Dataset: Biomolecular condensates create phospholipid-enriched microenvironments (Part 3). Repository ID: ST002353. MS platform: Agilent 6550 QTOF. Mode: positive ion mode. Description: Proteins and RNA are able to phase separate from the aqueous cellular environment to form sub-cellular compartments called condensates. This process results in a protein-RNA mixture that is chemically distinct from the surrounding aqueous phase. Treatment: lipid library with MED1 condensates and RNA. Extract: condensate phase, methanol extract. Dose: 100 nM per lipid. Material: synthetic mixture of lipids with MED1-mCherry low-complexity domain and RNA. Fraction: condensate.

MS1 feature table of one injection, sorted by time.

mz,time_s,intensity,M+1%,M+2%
341.196,69,1.9e4,-,-
327.078,69,1.8e4,-,-
281.210,69,1.7e4,-,-
288.221,69,1.7e4,-,-
185.153,69,1.6e4,-,-
228.232,69,1.6e4,-,-
298.278,69,1.6e4,-,-
242.180,69,1.4e4,-,-
582.301,70,4.2e4,37,-
532.354,70,3.8e4,47,-
327.289,70,3.4e4,-,-
229.144,70,3.0e4,-,-
222.121,70,2.7e4,-,-
181.122,70,2.7e4,-,-
349.346,70,2.6e4,-,-
314.271,70,2.5e4,-,-
230.175,70,2.5e4,-,-
253.215,70,2.3e4,-,-
330.265,70,2.3e4,-,-
211.133,70,2.3e4,-,-
353.304,70,2.2e4,-,-
343.287,70,2.2e4,-,-
244.191,70,2.1e4,-,-
183.102,70,2.1e4,-,-
253.179,70,2.1e4,-,-
197.154,70,2.0e4,-,-
273.208,70,2.0e4,-,-
197.117,70,2.0e4,-,-
275.164,70,1.9e4,-,-
225.184,70,1.9e4,-,-
216.159,70,1.9e4,-,-
344.282,70,1.9e4,-,-
339.336,70,1.8e4,-,-
169.086,70,1.8e4,-,-
200.129,70,1.8e4,-,-
302.235,70,1.7e4,-,-
123.080,70,1.7e4,-,-
202.144,70,1.7e4,-,-
219.102,70,1.7e4,-,-
353.340,70,1.6e4,-,-
282.279,70,1.6e4,-,-
309.279,70,1.6e4,-,-
274.201,70,1.6e4,-,-
259.203,70,1.5e4,-,-
255.125,70,1.5e4,-,-
298.202,70,1.5e4,-,-
89.034,70,1.4e4,-,-
283.263,71,4.0e4,-,-
299.258,71,4.0e4,-,-
213.149,71,3.8e4,-,-
368.255,71,3.7e4,-,-
223.169,71,2.6e4,-,-
267.229,71,2.4e4,-,-
111.044,71,2.3e4,-,-
287.226,71,2.2e4,-,-
267.159,71,2.2e4,-,-
210.117,71,2.2e4,-,-
261.242,71,2.1e4,-,-
369.336,71,2.1e4,-,-
328.287,71,2.0e4,-,-
289.250,71,2.0e4,-,-
281.247,71,1.9e4,-,-
265.215,71,1.9e4,-,-
258.208,71,1.9e4,-,-
313.145,71,1.8e4,-,-
181.050,71,1.8e4,-,-
222.148,71,1.8e4,-,-
473.265,71,1.6e4,-,-
172.097,71,1.6e4,-,-
137.096,71,1.6e4,-,-
285.134,71,1.5e4,-,-
123.044,71,1.5e4,-,-
191.106,71,1.5e4,-,-
195.102,71,1.5e4,-,-
264.196,71,1.5e4,-,-
270.171,71,1.4e4,-,-
333.313,71,1.4e4,-,-
397.367,71,1.3e4,-,-
296.188,71,1.2e4,-,-
149.060,72,3.7e4,-,-
285.207,72,3.5e4,-,-
526.432,72,3.5e4,-,-
313.237,72,3.5e4,-,-
271.227,72,3.2e4,-,-
341.305,72,3.2e4,-,-
342.227,72,3.2e4,-,-
243.159,72,3.1e4,-,-
171.138,72,3.1e4,-,-
323.185,72,2.9e4,-,-
629.152,72,2.7e4,-,-
309.171,72,2.7e4,-,-
246.171,72,2.7e4,-,-
199.134,72,2.7e4,-,-
355.320,72,2.6e4,-,-
284.295,72,2.6e4,-,-
301.239,72,2.4e4,-,-
256.263,72,2.3e4,-,-
286.239,72,2.2e4,-,-
363.362,72,2.1e4,-,-
220.144,72,2.0e4,-,-
